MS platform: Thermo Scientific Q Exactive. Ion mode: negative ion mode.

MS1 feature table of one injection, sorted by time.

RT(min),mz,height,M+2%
10.39,235.073,2.0e5,-
10.39,122.072,6.5e4,-
10.39,166.062,5.4e4,-
10.39,432.084,3.8e4,-
10.41,313.120,2.4e5,-
10.46,145.014,2.2e5,-
10.46,130.135,2.1e5,-
10.46,235.954,1.4e5,-
10.46,236.953,7.7e4,-
10.46,260.007,5.0e4,-
10.46,278.035,3.5e4,-
10.48,281.108,1.7e5,-
10.48,468.100,6.9e4,-
10.48,248.973,6.8e4,-
10.48,421.079,6.7e4,-
10.48,136.077,5.0e4,-
10.48,327.064,4.1e4,-
10.51,586.179,4.2e5,7
10.51,238.025,3.4e5,36
10.51,181.064,3.0e5,8
10.51,399.097,2.1e5,-
10.51,356.029,1.6e5,39
10.51,107.050,1.6e5,-
10.51,134.061,1.5e5,-
10.51,276.055,1.4e5,-
10.51,109.041,1.0e5,-
10.51,608.160,9.8e4,-
10.51,278.044,8.2e4,-
10.51,216.043,8.1e4,-
10.51,162.056,7.7e4,-
10.51,208.935,6.9e4,-
10.51,279.992,6.9e4,-
10.51,602.153,6.0e4,-
10.51,91.030,5.7e4,-
10.51,249.981,5.6e4,-
10.51,115.921,5.1e4,-
10.51,120.057,4.9e4,-
10.51,156.005,4.7e4,-
10.51,251.097,4.4e4,-
10.51,134.036,4.4e4,-
10.51,236.002,3.8e4,-
10.51,281.018,3.5e4,-
10.51,396.079,3.5e4,-
10.53,130.040,2.3e5,12
10.53,354.032,1.8e5,-
10.53,789.235,1.3e5,-
10.53,441.081,8.6e4,-
10.53,218.023,6.4e4,-
10.53,94.951,6.2e4,-
10.53,417.060,6.2e4,-
10.53,133.053,4.5e4,-
10.58,278.001,1.2e5,-
10.58,181.147,9.7e4,-
10.58,487.108,3.7e4,-
10.60,406.108,1.2e5,-
10.60,344.073,9.3e4,-
10.60,250.982,3.8e4,-
10.62,198.954,7.2e4,-
10.62,186.104,5.7e4,-
10.62,236.024,4.3e4,-
10.62,227.005,3.8e4,-
10.67,245.043,2.4e5,-
10.67,308.013,1.7e5,-
10.67,196.994,1.4e5,-
10.67,427.086,9.2e4,-
10.67,95.010,7.3e4,-
10.69,176.984,1.0e5,-
10.69,115.004,6.3e4,-
10.69,137.028,3.5e4,-
10.72,284.052,2.7e5,-
10.72,242.041,1.4e5,-
10.72,140.964,7.7e4,-
10.72,324.045,5.4e4,-
10.72,232.979,5.3e4,-
10.72,107.036,4.5e4,-
10.74,130.040,1.8e5,-
10.74,420.105,6.3e4,-
10.74,560.165,4.5e4,-
10.74,366.055,3.7e4,-
10.79,95.980,2.3e5,-
10.79,159.066,8.4e4,-
10.79,379.091,6.6e4,-
10.81,348.006,5.3e4,-
10.81,258.921,5.2e4,-
10.81,98.949,4.1e4,-
10.84,141.071,5.3e4,-
10.84,319.128,5.0e4,-
10.86,116.054,1.2e5,-
10.86,131.071,8.0e4,-
10.86,134.973,6.6e4,-
10.86,127.897,6.5e4,-
10.86,214.049,6.1e4,-
10.86,114.056,6.0e4,-
10.86,254.107,5.8e4,-
10.86,121.014,5.7e4,-
10.86,262.029,4.9e4,-
10.86,116.050,4.9e4,-
10.86,80.012,3.9e4,-
10.86,234.008,3.7e4,-
10.86,146.082,3.7e4,-
10.86,234.042,3.7e4,-
10.86,122.993,3.5e4,-
10.88,76.970,4.1e5,-
10.88,200.054,2.2e5,-
10.88,233.151,1.4e5,-
10.88,132.868,1.2e5,-
10.88,119.947,9.4e4,-
10.88,122.022,9.3e4,-
10.88,120.016,9.2e4,-
10.88,351.087,8.5e4,-
10.88,190.040,7.2e4,-
10.88,238.067,6.5e4,-
10.88,114.937,6.4e4,-
10.88,534.151,4.8e4,-
10.88,173.957,4.5e4,-
10.88,214.072,3.5e4,-
10.91,255.133,3.8e5,-
10.91,212.060,3.7e5,-
10.91,292.034,2.7e5,-
10.91,349.092,2.2e5,-
10.91,125.900,1.7e5,-
10.91,289.071,1.4e5,-
10.91,294.029,1.0e5,-
10.91,94.951,7.4e4,-
10.91,134.865,6.8e4,-
10.91,265.148,6.5e4,-
10.91,225.052,6.1e4,-
10.91,161.046,6.1e4,-
10.91,339.200,5.8e4,-
10.91,274.061,5.4e4,-
10.91,291.066,5.0e4,-
10.91,258.083,3.9e4,-
10.91,413.977,3.8e4,-
10.93,123.902,4.0e5,-
10.93,96.977,1.7e5,-
10.93,125.899,1.2e5,-
10.93,225.015,1.1e5,-
10.93,232.012,7.3e4,-
10.93,166.015,6.7e4,-
10.93,222.016,5.5e4,-
10.93,92.928,4.7e4,-
10.93,134.866,4.5e4,-
10.93,122.967,4.3e4,-
10.93,160.935,3.7e4,-
10.93,164.978,3.6e4,-
10.95,112.052,4.0e5,-
10.95,129.092,3.2e5,-
10.95,99.045,5.6e4,-
10.95,174.030,5.1e4,-
10.95,147.946,4.8e4,-
10.95,187.061,4.5e4,-
10.95,118.969,3.8e4,-
10.98,117.035,1.3e5,-
10.98,232.050,4.9e4,-
10.98,157.098,4.6e4,-
10.98,116.047,4.3e4,-
10.98,149.024,4.0e4,-
11.00,116.091,7.0e4,-
11.00,101.981,6.1e4,-
11.00,164.035,4.2e4,-
11.00,268.925,3.6e4,-
11.05,180.926,5.6e4,-
11.07,236.971,4.1e4,-
11.10,154.947,2.8e5,-
11.10,131.035,2.4e5,-
11.12,182.989,5.1e4,-
11.17,116.972,8.9e4,-
11.17,211.000,8.1e4,-
11.19,143.991,7.7e4,-
11.19,206.950,3.8e4,-
11.22,162.960,3.0e5,-
11.22,204.913,5.3e4,-
11.22,96.985,4.4e4,-
11.24,181.009,3.4e5,-
11.24,188.939,1.8e5,-
11.24,228.932,1.8e5,-
11.24,144.975,1.0e5,-
11.24,270.943,9.4e4,-
11.24,334.897,4.3e4,-
11.24,280.957,3.5e4,-
11.26,204.971,2.0e5,-
11.26,130.135,1.3e5,-
11.26,183.005,1.1e5,-
11.26,100.986,1.1e5,-
11.26,294.904,5.8e4,-
11.26,286.974,5.7e4,-
11.26,310.935,4.1e4,-
11.26,244.906,3.7e4,-
11.29,136.892,1.5e5,-
11.29,145.051,1.3e5,-
11.31,116.032,3.7e5,-
11.31,195.906,6.9e4,-
11.34,130.040,1.4e5,-
11.34,140.963,8.4e4,-
11.34,236.953,8.0e4,-
11.34,94.951,6.0e4,-
11.36,117.929,2.1e5,-
11.36,367.028,3.5e4,-
11.38,73.020,2.4e5,-
11.38,219.010,6.3e4,-
11.38,283.998,5.2e4,-
11.38,114.992,4.1e4,-
11.41,131.045,3.4e5,-
11.41,87.027,2.4e5,-
11.43,103.022,1.7e5,-
11.43,158.034,1.7e5,-
11.43,474.137,4.3e4,-
11.45,145.030,4.0e5,-
11.45,112.052,3.7e5,-
11.45,92.007,3.1e5,-
11.45,244.977,2.9e5,-
11.45,74.004,2.5e5,-
11.45,118.001,1.7e5,-
11.45,378.913,1.5e5,-
11.45,140.964,7.9e4,-
11.45,120.987,6.3e4,-
11.45,207.031,4.6e4,-
11.45,101.013,4.6e4,-
11.48,116.112,2.3e5,-
11.48,475.134,1.5e5,-
11.48,219.010,1.5e5,-
11.48,250.076,1.3e5,-
11.48,141.071,8.4e4,-
11.48,116.080,4.2e4,-
11.48,328.985,4.2e4,-
11.48,225.027,3.9e4,-
11.50,207.058,2.8e5,-
11.50,158.939,1.9e5,-
11.50,380.153,1.3e5,-
11.50,130.061,1.2e5,-
11.50,145.003,8.6e4,-
11.50,455.142,5.2e4,-
11.50,144.027,5.0e4,-
11.50,381.107,4.6e4,-
11.50,223.156,4.6e4,-
11.50,517.181,3.8e4,-
11.52,221.157,1.2e5,-
11.52,86.025,7.0e4,-
11.52,259.077,5.3e4,-
11.52,147.048,4.3e4,-
11.52,154.123,3.4e4,-
11.55,185.047,1.6e5,-
11.55,251.048,1.1e5,-
11.55,343.075,9.2e4,-
11.55,334.128,9.0e4,-
11.55,265.148,7.8e4,-
11.55,297.153,5.8e4,-
11.55,115.921,5.1e4,-
11.55,545.208,4.9e4,-
11.55,119.050,4.8e4,-
11.55,168.070,4.7e4,-
11.57,91.059,1.6e5,-
11.57,278.118,1.2e5,-
11.57,130.041,1.0e5,-
11.57,365.147,9.9e4,-
11.57,143.035,8.1e4,-
11.57,392.139,7.9e4,-
11.57,266.076,7.8e4,-
11.57,85.018,4.5e4,-
11.57,102.019,4.5e4,-
11.59,118.000,4.0e5,-
11.59,123.005,2.8e5,-
11.59,166.996,2.6e5,-
11.59,378.909,2.6e5,-
11.59,370.930,2.4e5,-
11.59,105.003,2.3e5,-
11.59,104.062,2.0e5,-
11.59,183.993,1.8e5,-
11.59,148.997,1.5e5,-
11.59,113.024,1.5e5,-
11.59,220.947,1.5e5,-
11.59,131.035,1.3e5,-
11.59,269.059,1.2e5,-
11.59,75.063,7.2e4,-
11.59,136.001,6.8e4,-
11.59,247.947,6.7e4,-
11.59,301.152,5.7e4,-
11.59,222.943,5.7e4,-
11.59,543.193,5.6e4,-
11.59,154.001,5.5e4,-
11.59,89.991,5.2e4,-
11.62,205.051,2.8e5,-
11.62,130.060,1.2e5,-
11.62,107.042,1.2e5,-
11.62,128.005,6.2e4,-
11.62,308.129,6.2e4,-
11.62,138.056,5.8e4,-
11.62,452.160,5.7e4,-
11.62,270.093,5.5e4,-
11.62,89.016,5.1e4,-
11.62,243.972,5.0e4,-
11.62,293.180,4.1e4,-
11.64,316.171,2.7e5,-
11.64,357.110,2.4e5,-
11.64,232.077,2.0e5,-
11.64,201.071,1.9e5,-
11.64,125.053,1.8e5,-
11.64,365.140,1.7e5,-
11.64,430.178,1.4e5,-
11.64,331.114,1.0e5,-
11.64,121.033,1.0e5,-
11.64,275.108,7.3e4,-
11.64,136.040,7.0e4,-
11.64,134.036,6.4e4,-
11.64,269.086,5.7e4,-
11.64,287.090,5.6e4,-
11.64,156.078,5.2e4,-
11.64,303.012,4.4e4,-
11.66,135.048,3.9e5,-
11.66,156.027,3.8e5,-
11.66,222.047,3.7e5,-
11.66,117.033,3.6e5,-
11.66,369.153,3.3e5,-
11.66,153.059,3.0e5,-
11.66,169.070,2.9e5,-
11.66,453.163,2.8e5,-
11.66,123.092,2.8e5,-
11.66,243.091,2.2e5,-
11.66,174.038,1.8e5,-
11.66,130.041,1.4e5,-
11.66,230.078,1.3e5,-
11.66,376.143,1.2e5,-
11.66,151.059,1.1e5,-
11.66,228.082,8.7e4,-
11.68,229.066,3.9e5,-
11.68,120.057,3.3e5,-
11.68,371.388,2.3e5,-
11.68,88.040,2.0e5,-
11.68,563.231,1.6e5,-
11.68,86.051,1.2e5,-
11.68,152.056,1.1e5,-
11.68,131.035,8.8e4,-
11.68,619.244,8.2e4,-
11.68,156.067,7.7e4,-
11.68,378.383,5.9e4,-
11.68,215.033,5.2e4,-
11.68,247.077,5.0e4,-
11.68,72.017,4.6e4,-
11.71,393.142,4.2e5,-
11.71,309.132,3.9e5,-
11.71,379.381,3.0e5,-
11.71,110.045,2.9e5,-
11.71,373.126,2.8e5,-
11.71,120.045,2.6e5,-
11.71,317.118,2.3e5,-
11.71,223.057,2.2e5,-
11.71,99.027,1.5e5,-
11.71,325.185,1.5e5,-
11.71,433.160,1.4e5,-
11.71,219.010,1.4e5,-
11.71,116.032,1.2e5,-
11.71,249.069,1.2e5,-
11.71,116.035,9.3e4,-
11.71,326.097,8.9e4,-
11.71,210.076,7.6e4,-
11.71,95.976,6.9e4,-
11.71,248.197,6.5e4,-
11.71,378.386,6.4e4,-
11.71,377.917,6.4e4,-
11.71,579.225,5.7e4,-
11.71,353.149,5.6e4,-
11.71,223.157,5.4e4,-
11.71,378.378,5.4e4,-
11.73,377.139,4.0e5,-
11.73,211.073,3.1e5,-
11.73,239.077,2.7e5,-
11.73,378.912,2.6e5,-
11.73,186.077,1.9e5,-
11.73,370.934,1.9e5,-
11.73,183.994,1.5e5,-
11.73,148.997,1.5e5,-
11.73,380.147,1.4e5,-
11.73,71.014,1.3e5,-
11.73,118.927,1.2e5,-
11.73,372.161,9.1e4,-
11.73,165.059,9.0e4,-
11.73,136.024,8.3e4,-
11.73,215.010,7.5e4,-
11.73,182.066,7.3e4,-
11.73,225.054,6.8e4,-
11.73,255.090,6.2e4,-
11.73,283.053,6.1e4,-
11.73,91.027,5.5e4,-
11.73,469.136,5.3e4,-
11.73,316.122,5.3e4,-
11.73,372.129,5.2e4,-
11.75,77.015,2.2e5,-
11.75,130.060,1.4e5,-
11.75,161.046,1.4e5,-
11.75,116.026,9.6e4,-
11.75,138.067,7.3e4,-
11.75,212.068,7.3e4,-
11.75,397.156,6.8e4,-
11.75,232.013,6.6e4,-
11.75,377.913,6.0e4,-
11.75,186.052,4.9e4,-
11.75,126.056,4.3e4,-
11.78,74.044,3.5e5,-
11.78,327.088,6.5e4,-
11.78,343.066,6.4e4,-
